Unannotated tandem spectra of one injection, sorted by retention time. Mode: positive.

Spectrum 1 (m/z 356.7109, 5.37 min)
strong (>30%): 116.0690 229.1548 240.1461
medium (5-30%): 110.0691 112.0853 120.0788 136.0759 141.1018 153.1003 155.1045 169.1038 183.1227 183.1489 217.1325 223.1193 230.1579 263.1389 269.1060 337.1989
weak (<5%): 181.0988 241.1133 292.1761

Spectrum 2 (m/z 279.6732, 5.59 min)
strong (>30%): 95.0832 110.0707 116.0689 120.0786 130.0652 132.0799 153.0779 167.0805 169.0167 171.1448 183.1321 197.1623 201.0443 212.1157 213.0663 219.0551 230.1277 236.1042 238.1325 256.1298 256.2116 278.1099

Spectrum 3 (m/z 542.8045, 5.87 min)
strong (>30%): 263.1380 360.1918
medium (5-30%): 116.0687 169.1326 197.1281 215.1394 229.1544 230.1133 244.1293 245.1129 296.1974 331.1603 361.1950 363.2120 395.2596 437.7379 438.2412
weak (<5%): 212.1018 213.1242 264.1407 326.2087 459.2603

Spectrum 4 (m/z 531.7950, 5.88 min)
strong (>30%): 116.0687 120.0789 215.1388 229.1549 326.2050
medium (5-30%): 126.0527 128.0708 129.1013 136.0737 147.0774 155.0800 183.1119 183.1496 199.1432 217.1335 230.1564 244.1282 245.1283 365.2173 409.2431 417.7376 418.2434

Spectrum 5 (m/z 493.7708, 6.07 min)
strong (>30%): 116.0690
medium (5-30%): 136.0743 155.0809 171.1489 183.1489 199.1433 217.1331 229.1546 235.1436 245.1289 263.1385 337.2234 360.1898 365.2182 379.6975 383.2295 399.2024 436.2375 480.2809
weak (<5%): 117.0723 215.1380 250.0900

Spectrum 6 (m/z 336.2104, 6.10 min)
strong (>30%): 120.0794 171.1491
medium (5-30%): 98.0579 103.0532 105.0308 121.0828 126.0547 132.1000 167.1169 169.1329 183.1309 195.1118 197.1275 199.1435 217.1327 296.1950
weak (<5%): 107.0478 172.1514 182.1180 245.1269 294.1809 314.1876

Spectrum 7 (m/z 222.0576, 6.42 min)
strong (>30%): 121.0628 176.0538 222.0580
medium (5-30%): 96.0420 96.9371 98.9350 101.9483 103.0519 107.0479 114.0958 114.9476 115.0038 118.0615 120.0540 125.9548 133.0997 150.0506 165.0554 166.0576 174.0353 178.0714 205.0834

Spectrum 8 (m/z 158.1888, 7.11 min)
strong (>30%): 128.0608 144.0760 155.0572
medium (5-30%): 96.9184 100.9420 102.0440 113.9643 114.0728 114.0890 114.9698 115.0525 116.9767 117.0536 117.0688 117.9444 118.9195 128.9071 129.0688 129.1042 130.0649 143.9622 146.0605

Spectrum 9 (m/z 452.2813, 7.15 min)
strong (>30%): 119.0830 147.0790 452.2814
medium (5-30%): 110.0694 116.0680 117.0681 129.0694 129.1018 130.0739 135.0239 159.0934 163.0579 188.0706 239.1848 256.0529 293.6933 302.7008 307.7141 359.2424 359.7446 360.2462 398.2817

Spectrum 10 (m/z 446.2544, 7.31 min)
strong (>30%): 446.2549
medium (5-30%): 147.0797 308.1605 319.1588 334.6962 353.2151 356.7166 429.2608 429.7599 444.1764
weak (<5%): 112.0856 119.0828 148.1110 159.0912 188.0703 205.0979 244.1654 335.1981 336.2213 353.7160 357.2157 386.2060

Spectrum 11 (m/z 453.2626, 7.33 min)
strong (>30%): 453.2630
medium (5-30%): 147.0795 341.7062 343.2281 360.2228 436.2693 436.7696
weak (<5%): 112.0853 119.0841 131.0850 148.1118 159.0915 188.0697 205.0970 319.1587 333.1743 342.2069 343.7293 363.7249 364.2261 393.2162 437.2715

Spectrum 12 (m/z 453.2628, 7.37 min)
strong (>30%): 453.2623
medium (5-30%): 147.0788 341.7055 360.2232 363.7242 436.2686 436.7705
weak (<5%): 112.0854 119.0836 148.1105 159.0913 181.1344 188.0706 205.0965 253.1660 286.6865 319.1599 342.2073 343.2285 343.7304 360.7231 437.2709

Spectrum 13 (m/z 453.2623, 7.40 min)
strong (>30%): 453.2630
medium (5-30%): 188.0697 319.1581 341.7050 360.2232 363.7233 436.2677 436.7704
weak (<5%): 112.0857 147.0789 148.1114 159.0912 181.1324 205.0975 253.1650 342.2065 343.2285 343.7299 364.2269 393.2149 415.2562 437.2711

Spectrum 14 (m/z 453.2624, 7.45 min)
strong (>30%): 453.2628
medium (5-30%): 341.7054 363.7243 436.2686 436.7703
weak (<5%): 112.0854 147.0789 148.1111 159.0921 181.1330 188.0705 205.0968 253.1658 319.1587 342.2076 343.2286 360.2226 360.7232 364.2265 393.2153 415.2593 437.2706

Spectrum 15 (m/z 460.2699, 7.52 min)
strong (>30%): 460.2703
medium (5-30%): 348.7135 350.2357 443.2763 443.7781
weak (<5%): 126.1008 147.0796 148.1100 159.0914 188.0692 195.1490 293.6944 299.1862 333.1734 349.2138 349.7191 350.7383 367.2308 367.7319 370.7332 434.7617 444.2786

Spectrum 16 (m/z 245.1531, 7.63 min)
strong (>30%): 97.0260 245.1522
medium (5-30%): 95.0838 97.0622 99.0418 105.0678 107.0472 115.0532 117.0667 120.0784 123.0786 129.0696 130.0648 131.0846 139.0738 141.0672 155.0832 157.1013 159.0804
weak (<5%): 143.0819 144.0865 151.0717

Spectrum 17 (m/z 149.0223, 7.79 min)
strong (>30%): 103.0529 121.0376 131.0483 149.0209
medium (5-30%): 97.9300 98.9530 102.9324 107.0036 107.0480 108.0472 112.0516 112.0689 118.0742 119.0822 127.9798 128.0580 145.0614 147.0900

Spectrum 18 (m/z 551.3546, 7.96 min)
strong (>30%): 129.1010 193.1587 259.1762 262.1762 551.3534
medium (5-30%): 102.0658 107.0840 109.0737 133.0844 134.0812 147.0787 177.1112 179.1434 224.1396 241.1659 242.1496 244.1660 245.1490 260.1775 294.2063 534.3651 537.3651

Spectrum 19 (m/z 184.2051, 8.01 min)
strong (>30%): 97.9662 100.9303 101.9465 118.9397 126.9650 128.9363 184.2036
medium (5-30%): 95.9726 99.9468 100.9067 114.0880 116.0546 116.9506 116.9686 117.9785 120.9413 124.9623 127.9736 135.9465 139.1226 145.9291 166.0537

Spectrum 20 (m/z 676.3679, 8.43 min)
strong (>30%): 204.1016 217.1332 229.1542
medium (5-30%): 102.0656 109.0740 119.0840 124.0798 129.0897 131.0875 133.0848 147.0789 147.1003 153.1009 177.1125 205.1044 218.1362 230.1576 245.1283 301.1535 448.2219 473.2757
weak (<5%): 176.1075

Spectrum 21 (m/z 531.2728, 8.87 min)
strong (>30%): 102.0662 118.0843 119.0838 133.0845 177.1119
medium (5-30%): 101.0578 103.0749 107.0832 109.0740 124.0799 131.0866 135.0789 145.1010 146.0917 147.0797 147.1011 153.1009 175.1134 182.1233 219.1418 242.1495 437.1913

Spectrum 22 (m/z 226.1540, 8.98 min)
strong (>30%): 111.0424 209.1534
medium (5-30%): 95.0480 95.0836 96.9346 97.0264 97.0626 103.0545 105.0433 107.0835 109.0636 112.0459 113.0581 121.0626 121.0989 125.0594 127.0736 149.1308 153.0898 183.1363 210.1560 223.1683

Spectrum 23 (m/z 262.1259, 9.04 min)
strong (>30%): 129.0691 130.0743 183.0917 259.1698
medium (5-30%): 105.0666 111.0420 113.0605 115.0524 117.0688 131.0818 135.0242 153.1269 155.0805 156.0829 159.0829 173.1345 184.0942 217.1237 218.1270 243.1375 257.1555 260.1728

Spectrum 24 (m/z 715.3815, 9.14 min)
strong (>30%): 244.1288 440.2495
medium (5-30%): 147.0751 245.1322 276.1406 441.2526
weak (<5%): 130.0762 133.0847 135.0249 163.0580 169.1329 197.1279 227.1024 277.1447 294.1798 343.1960

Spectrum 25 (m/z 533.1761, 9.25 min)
strong (>30%): 119.0840 147.0791
medium (5-30%): 107.0475 148.0826
weak (<5%): 117.0683 120.0868 129.0688 132.0553 145.0639 216.1020 226.1544 266.0839

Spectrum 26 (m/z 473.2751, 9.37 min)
strong (>30%): 229.1543 239.1997
medium (5-30%): 120.0791 193.1582 217.1333 240.2005 245.1274
weak (<5%): 95.0849 109.0976 111.0421 116.0669 146.0901 147.0790 173.1171 230.1590 250.0883 294.2062 295.2097 314.1723 342.1777 376.2222 473.2744

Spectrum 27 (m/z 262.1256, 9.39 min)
strong (>30%): 95.0846 109.0107 117.9324 128.0490 129.0544 129.0711 130.0736 135.0247 161.0407 163.0598 183.0907 183.1369 184.0949 259.1129
medium (5-30%): 107.0463 109.0987 119.0519 148.0322 149.0564 156.0762 201.1000 259.1689

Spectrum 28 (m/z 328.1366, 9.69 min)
strong (>30%): 129.0681 130.0762 135.0250 161.0418
medium (5-30%): 103.0526 109.0098 115.0523 123.0244 128.0605 131.0802 134.0172 136.0282 147.0249 148.0322 155.0591 162.0390 163.0573
weak (<5%): 105.0677 107.0469 121.0091 137.0217 214.0674

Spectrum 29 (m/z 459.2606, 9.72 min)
strong (>30%): 119.0831 169.1334 197.1280 263.1381 360.1905
medium (5-30%): 98.0572 126.0529 141.1355 147.0768 195.1118 198.1314 264.1423 361.1960 459.2625
weak (<5%): 151.1191 153.1402 162.0451 162.9066 192.0266 199.1339 320.2247 362.2051

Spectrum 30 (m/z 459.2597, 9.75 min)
strong (>30%): 169.1327 197.1287 263.1387 360.1909
medium (5-30%): 98.0581 119.0842 120.0846 126.0531 141.1380 170.1366 198.1337 217.1347 264.1397 361.1971 362.1969 459.2594
weak (<5%): 130.0462 130.0647 245.2201 320.2505 321.2595 372.1724

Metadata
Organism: Photorhabdus
Instrument: impact
Preparation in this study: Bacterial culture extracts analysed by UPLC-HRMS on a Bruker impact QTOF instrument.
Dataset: Xenorhabdus Photorhabdus GoetheUni
